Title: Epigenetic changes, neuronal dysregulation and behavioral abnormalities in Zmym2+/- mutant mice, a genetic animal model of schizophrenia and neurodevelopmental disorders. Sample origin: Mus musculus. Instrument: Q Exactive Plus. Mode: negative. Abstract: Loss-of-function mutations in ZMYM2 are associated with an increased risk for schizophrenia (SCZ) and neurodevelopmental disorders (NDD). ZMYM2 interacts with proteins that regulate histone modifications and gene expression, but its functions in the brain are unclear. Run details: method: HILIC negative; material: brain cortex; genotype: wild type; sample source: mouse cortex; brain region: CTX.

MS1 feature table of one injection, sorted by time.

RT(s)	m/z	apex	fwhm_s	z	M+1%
282	97.988	4.0e5	3	-	-
282	590.251	1.1e5	5	-	-
282	73.029	2.8e5	1	-	-
282	130.087	2.2e5	9	-	-
282	333.060	1.0e6	5	1	11
282	122.976	2.5e5	2	-	-
282	136.937	1.1e5	6	-	-
283	123.992	8.9e5	3	-	-
283	151.020	3.7e5	4	-	-
283	150.846	1.8e5	5	-	-
283	108.020	1.2e6	2	-	-
284	130.087	2.1e5	3	1	13
284	111.020	8.1e5	4	1	6
284	94.981	7.5e5	17	-	-
284	142.999	4.7e5	1	-	-
284	122.976	2.7e5	2	-	-
284	75.009	1.9e5	2	-	-
285	287.052	1.7e5	6	-	-
285	111.020	9.4e5	1	-	-
285	123.992	8.4e5	3	-	-
285	122.976	3.3e5	3	-	-
285	73.030	2.6e5	3	-	-
285	124.999	9.7e5	3	-	-
285	97.988	3.7e5	2	-	-
285	127.001	1.5e5	4	-	-
286	76.970	9.1e5	2	-	-
286	151.036	1.1e5	11	-	-
286	368.978	1.1e5	15	-	-
286	73.030	2.6e5	2	-	-
287	241.012	8.9e5	5	1	7
287	127.002	1.1e5	1	-	-
287	124.999	9.4e5	1	-	-
287	75.009	1.7e5	3	-	-
288	152.023	1.0e6	12	-	-
288	325.042	2.7e5	5	-	-
288	236.004	4.9e5	11	-	-
289	76.970	9.5e5	2	-	-
289	94.981	8.3e5	7	-	-
290	151.033	4.7e5	11	-	-
290	151.031	3.2e5	11	-	-
